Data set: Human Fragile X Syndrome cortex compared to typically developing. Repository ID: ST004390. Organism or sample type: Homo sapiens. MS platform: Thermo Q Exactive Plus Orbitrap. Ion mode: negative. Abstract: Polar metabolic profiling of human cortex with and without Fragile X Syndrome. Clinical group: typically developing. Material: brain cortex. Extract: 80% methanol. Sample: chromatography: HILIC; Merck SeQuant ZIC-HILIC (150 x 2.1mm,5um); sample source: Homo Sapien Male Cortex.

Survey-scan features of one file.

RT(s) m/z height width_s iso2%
100 903.465 2.3e5 14 -
100 103.611 2.0e5 13 -
100 102.112 1.8e5 12 -
100 213.186 1.4e5 16 -
100 598.309 1.1e5 19 -
100 261.646 1.1e5 22 -
100 152.995 9.1e4 29 -
100 299.259 7.3e4 22 -
100 965.527 6.4e4 6 -
100 105.059 5.5e4 7 -
100 105.114 5.2e4 6 -
100 397.206 4.8e4 14 -
100 297.207 4.6e4 9 -
100 229.373 4.2e4 9 -
100 268.138 4.2e4 16 -
100 233.002 4.1e4 7 -
100 283.101 3.2e4 6 -
100 251.096 5.3e4 9 -
100 327.164 4.5e4 13 -
100 341.180 4.1e4 10 -
100 625.319 3.9e4 22 -
100 544.268 3.8e4 19 -
101 271.228 2.4e5 14 -
101 940.500 1.4e5 17 -
101 241.072 1.3e5 14 -
101 942.485 1.0e5 13 -
101 367.158 1.0e5 12 -
101 945.004 8.0e4 16 -
101 972.535 7.5e4 12 -
101 573.295 7.5e4 20 -
101 254.623 7.2e4 4 -
101 309.153 6.9e4 15 -
101 287.106 5.0e4 10 -
101 295.137 4.9e4 14 -
101 379.216 4.3e4 14 -
101 298.247 4.0e4 22 -
101 232.876 3.7e4 7 -
101 294.066 3.7e4 9 -
101 325.166 3.6e4 30 -
102 569.273 2.1e5 20 -
102 369.174 9.0e4 13 -
102 280.622 7.9e4 12 -
102 580.326 4.7e4 28 -
102 356.173 4.4e4 20 -
102 393.055 3.7e4 13 -
102 630.004 3.3e4 12 -
103 597.305 3.6e5 20 -
103 523.288 1.6e5 22 -
103 255.197 8.8e4 12 -
103 943.491 6.2e4 12 -
103 624.316 5.7e4 30 -
103 311.150 5.2e4 35 -
103 800.367 4.2e4 10 -
103 251.129 3.8e4 20 -
103 247.170 3.2e4 4 -
103 252.073 1.9e5 8 14
103 311.654 9.1e4 24 -
103 223.134 5.4e4 20 -
103 391.249 3.7e4 14 -
103 339.667 3.5e4 17 -
104 101.942 2.7e5 12 -
104 132.056 1.9e5 6 -
104 236.096 1.5e5 8 -
104 233.154 1.4e5 13 -
104 313.238 1.2e5 14 -
104 244.138 9.9e4 9 -
104 481.314 8.5e4 29 -
104 207.139 8.1e4 13 -
104 311.223 6.5e4 22 -
104 221.154 6.4e4 19 -
104 270.216 5.7e4 19 -
104 239.165 5.5e4 9 -
104 243.116 4.7e4 12 -
104 303.145 4.6e4 14 -
104 257.212 4.3e4 14 -
104 281.123 4.1e4 10 -
104 352.221 3.7e4 14 -
104 359.223 3.3e4 13 -
105 355.663 1.0e5 19 -
105 335.223 8.5e4 16 -
105 283.192 7.8e4 12 -
105 596.318 7.0e4 9 -
105 643.290 6.9e4 23 -
105 410.239 6.5e4 29 -
105 315.254 5.6e4 16 -
105 243.196 5.4e4 13 -
105 383.174 4.6e4 33 -
105 570.279 4.5e4 20 -
105 500.278 3.4e4 25 -
105 333.229 3.2e4 10 -
105 445.296 3.2e4 14 -
105 535.352 3.1e4 25 -
106 195.138 1.1e5 17 -
106 249.149 1.1e5 19 -
106 582.342 1.1e5 27 -
106 241.181 1.1e5 12 -
106 496.268 1.0e5 21 -
106 238.078 1.0e5 13 -
106 197.154 7.2e4 12 -
106 436.283 7.2e4 21 -
106 288.128 6.0e4 9 -
106 238.090 5.9e4 7 -
106 212.111 5.3e4 9 -
106 299.027 4.7e4 6 -
106 383.154 4.4e4 13 -
106 377.200 4.3e4 16 -
106 249.078 4.3e4 10 -
106 229.181 4.2e4 14 -
106 131.090 4.2e4 19 -
106 413.201 3.8e4 14 -
106 263.129 3.5e4 16 -
106 295.191 3.4e4 12 -
106 225.186 3.2e4 4 -
106 299.223 3.0e4 22 -
106 351.218 1.6e5 14 -
106 336.128 8.7e4 12 -
106 483.319 6.8e4 20 -
106 390.232 6.4e4 17 -
106 558.332 4.3e4 25 -
106 365.197 3.9e4 17 -
106 241.574 3.5e4 13 -
107 480.310 3.2e5 30 -
107 167.143 2.0e5 12 -
107 586.639 1.8e5 8 -
107 183.138 1.2e5 19 -
107 478.294 1.2e5 25 -
107 516.156 1.1e5 12 -
107 194.100 1.1e5 10 -
107 154.063 8.3e4 14 -
107 880.963 7.6e4 6 -
107 205.123 7.1e4 10 -
107 255.631 5.9e4 16 -
107 375.218 5.9e4 16 -
107 189.131 5.6e4 20 -
107 327.218 5.6e4 26 -
107 791.593 5.2e4 6 -
107 596.652 5.1e4 6 -
107 351.184 4.9e4 12 -
107 267.160 4.4e4 19 -
107 269.176 3.9e4 16 -
107 193.123 3.5e4 6 -
107 409.236 2.9e5 24 -
107 239.129 1.1e5 20 -
107 227.165 7.6e4 12 -
107 583.346 4.0e4 29 -
107 297.171 3.8e4 29 -
107 377.234 3.4e4 14 -
107 613.998 3.2e4 9 -
109 452.279 2.6e5 24 -
109 169.123 1.8e5 13 -
109 367.213 1.7e5 16 -
109 256.101 1.7e5 13 -
109 197.118 7.6e4 19 -
109 391.213 7.4e4 14 -
109 285.207 7.1e4 15 -
109 270.143 6.8e4 10 -
109 711.331 6.8e4 30 -
109 219.139 5.4e4 10 -
109 437.268 5.1e4 31 -
109 928.471 4.9e4 9 -
109 299.186 4.7e4 17 -
109 271.192 3.4e4 17 -
109 595.982 3.3e4 10 -
109 225.149 1.0e5 15 -
109 329.190 7.0e4 10 -
109 407.208 4.8e4 20 -
109 330.092 4.6e4 13 -
109 287.223 4.3e4 20 -
109 393.229 4.1e4 19 -
109 349.202 3.7e4 16 -
109 251.060 3.3e4 9 -
109 310.112 3.3e4 19 -
109 517.159 3.2e4 13 -
110 188.111 1.3e5 9 -
110 741.041 1.2e5 9 -
110 880.462 1.1e5 9 -
110 435.252 9.9e4 26 -
110 236.078 9.7e4 9 -
110 383.208 8.1e4 19 -
110 81.338 8.0e4 9 -
110 724.026 7.2e4 7 -
110 81.301 6.8e4 9 -
110 167.107 6.1e4 16 -
110 255.160 5.8e4 17 -
110 81.375 5.1e4 7 -
110 237.149 4.5e4 10 -
110 219.102 4.2e4 7 -
110 80.263 4.1e4 6 -
110 385.169 4.1e4 14 -
110 80.300 4.0e4 6 -
110 135.944 3.5e4 9 -
110 528.294 3.2e4 16 -
110 233.039 3.1e4 7 -
110 234.064 3.1e4 4 -
110 249.113 1.4e5 8 -
110 494.326 5.5e4 25 -
110 368.216 3.8e4 17 -
110 554.310 3.0e4 19 -
111 191.107 7.5e4 12 -
111 209.094 6.0e4 6 -
111 209.118 5.8e4 16 -
111 230.997 4.8e4 9 -
111 270.117 4.3e4 10 -
111 287.186 3.3e4 12 -
111 295.155 3.1e4 12 -
111 103.039 3.1e4 6 -
111 301.202 2.9e4 20 -
113 165.040 2.9e5 13 -
113 213.149 2.7e5 14 -
113 199.133 1.5e5 23 -
113 353.234 1.1e5 16 -
113 111.044 7.3e4 23 -
113 149.009 6.5e4 10 -
113 171.066 5.3e4 9 -
113 203.128 4.9e4 6 -
113 406.148 4.8e4 10 -
113 223.097 4.5e4 10 -
113 375.185 3.5e4 12 -
113 258.117 1.3e5 11 -
113 221.081 5.5e4 9 -
113 395.208 4.0e4 14 -
113 287.612 3.4e4 13 -
114 202.090 2.3e5 9 -
114 557.330 2.1e5 25 -
114 113.060 1.9e5 19 -
114 201.113 1.8e5 16 -
114 329.234 1.7e5 14 -
114 155.107 1.3e5 19 -
114 153.091 1.2e5 20 -
114 215.165 1.1e5 19 -
114 241.144 1.0e5 19 -
114 91.029 7.8e4 9 -
114 195.102 6.1e4 14 -
114 179.071 5.0e4 12 -
114 193.086 4.9e4 12 -
114 175.115 4.2e4 14 -
114 123.055 3.6e4 9 -
115 227.129 2.3e5 14 -
115 274.112 8.0e4 13 -
115 260.096 5.3e4 10 -
115 369.192 3.4e4 23 -
116 241.108 2.5e5 16 -
116 99.044 2.1e5 16 -
116 245.049 1.7e5 10 -
116 211.097 8.9e4 17 -
116 217.108 8.5e4 17 -
116 271.119 8.3e4 18 -
116 95.049 7.2e4 10 -
116 97.065 6.3e4 19 -
116 314.144 6.3e4 18 -
116 151.075 5.8e4 12 -
116 123.901 5.3e4 14 -
116 210.095 4.9e4 6 -
116 165.091 4.6e4 10 -
116 116.927 4.5e4 9 -
116 167.057 4.1e4 12 -
116 237.113 3.0e4 13 -
117 353.161 1.8e5 9 -
117 141.091 1.7e5 13 -
117 254.086 1.0e5 7 -
117 137.060 1.0e5 20 -
117 125.096 1.0e5 20 -
117 177.091 9.9e4 12 -
117 127.112 9.4e4 7 -
117 224.563 7.9e4 7 -
117 134.046 5.9e4 20 -
117 301.159 3.1e4 9 -
118 288.620 2.8e5 11 -
118 576.352 5.3e4 10 -
118 328.213 3.9e4 9 -
118 374.176 3.6e4 9 -
118 343.132 3.1e4 10 -
119 201.149 1.8e5 7 -
119 232.101 8.1e4 6 -
119 259.119 7.9e4 13 -
119 110.999 5.7e4 10 -
119 312.128 5.2e4 20 -
119 279.055 3.5e4 7 -
119 137.096 3.2e4 7 -
119 400.180 3.1e4 6 -
119 288.255 3.1e4 10 -
119 277.156 1.7e5 9 -
119 303.138 6.0e4 7 -
119 450.314 3.8e4 13 -
120 224.062 2.9e5 10 -
120 79.781 1.8e5 7 -
120 168.102 1.4e5 7 -
120 289.121 8.0e4 12 -
120 188.006 6.4e4 12 -
120 388.180 5.9e4 10 -
120 239.092 4.7e4 14 -
120 135.044 4.4e4 6 -
120 343.176 3.3e4 19 -
120 327.309 3.1e4 6 -
120 231.160 3.1e4 17 -
120 514.285 2.8e5 8 -
120 246.081 1.6e5 6 -
120 445.191 5.4e4 9 -
120 371.208 2.9e4 19 -
122 736.379 3.5e5 6 -
122 735.708 3.3e5 6 -
122 107.049 3.2e5 13 -
122 723.695 2.8e5 6 -
122 714.354 2.6e5 6 -
122 78.706 2.5e5 6 -
122 717.962 2.5e5 4 -
122 632.048 2.1e5 3 -
122 78.780 1.8e5 6 -
122 185.117 1.6e5 22 -
122 745.388 1.5e5 6 -
122 79.855 1.5e5 6 -
122 369.228 1.3e5 16 -
122 255.124 1.3e5 7 -
122 741.050 1.2e5 6 -
122 550.285 1.2e5 4 -
122 297.135 8.4e4 10 -
122 540.941 6.8e4 7 -
122 301.121 6.7e4 7 -
122 281.141 6.4e4 29 -
122 225.007 5.0e4 4 -
122 321.095 4.9e4 4 -
122 259.155 4.4e4 13 -
122 235.134 4.3e4 17 -
122 326.107 3.7e4 20 -
122 289.166 3.7e4 7 -
122 295.119 3.5e4 12 -
122 290.088 3.2e5 5 -
122 699.006 2.3e5 4 -
122 528.264 2.1e5 6 -
122 625.039 1.7e5 4 -
122 431.229 1.4e5 5 -
122 263.140 1.4e5 6 -
122 631.797 1.4e5 6 -
122 225.113 1.3e5 20 -
122 471.245 1.0e5 6 -
122 624.789 1.0e5 6 -
122 228.160 1.0e5 4 -
122 285.171 9.5e4 6 -
122 261.128 9.2e4 6 -
122 317.161 7.7e4 16 -
122 538.269 7.3e4 4 -
122 538.018 6.1e4 4 -
122 348.149 5.7e4 9 -
122 343.213 5.3e4 13 -
122 246.075 5.1e4 7 -
122 279.081 5.0e4 5 -
122 423.203 4.6e4 16 -
122 283.119 4.5e4 7 -
122 409.223 4.3e4 13 -
122 360.239 4.3e4 7 -
122 381.192 4.0e4 17 -
122 355.176 4.0e4 16 -
122 340.224 3.9e4 9 -
122 515.271 3.9e4 7 -
122 345.192 3.5e4 10 -
122 345.229 3.4e4 19 -
122 387.203 3.4e4 12 -
123 79.744 3.2e5 7 -
123 157.086 3.1e5 9 -
123 805.382 2.7e5 4 -
123 829.065 2.7e5 4 -
123 315.145 2.5e5 6 -
123 207.012 2.5e5 7 -
123 189.112 2.4e5 7 -
123 79.818 2.2e5 6 -
123 145.086 2.2e5 6 -
123 216.070 2.1e5 6 -
123 128.034 2.1e5 83 -
123 185.027 2.1e5 9 -
123 272.096 1.9e5 6 -
123 170.064 1.9e5 4 -
123 175.097 1.8e5 6 -
123 78.743 1.8e5 6 -
123 127.075 1.7e5 9 -
123 183.102 1.6e5 7 -
123 714.688 1.6e5 6 -
123 245.139 1.6e5 6 -
123 427.219 1.6e5 6 -
123 133.065 1.5e5 7 -
123 287.150 1.4e5 6 -
123 154.086 1.4e5 9 -
123 188.038 1.4e5 4 -
123 385.224 1.3e5 6 -
123 120.011 1.3e5 7 -
123 199.097 1.3e5 16 -
123 229.108 1.3e5 6 -
123 273.135 1.2e5 18 -
123 581.185 1.2e5 7 -
123 328.123 1.2e5 7 -
123 301.166 1.1e5 6 -
123 829.398 1.1e5 6 -
123 330.203 1.1e5 5 -
123 558.010 1.0e5 4 -
123 229.144 1.0e5 19 -
123 257.139 1.0e5 17 -
123 213.113 1.0e5 20 -
123 628.553 9.7e4 3 -
123 485.236 9.6e4 4 -
123 283.155 9.4e4 23 -
123 149.060 9.4e4 9 -
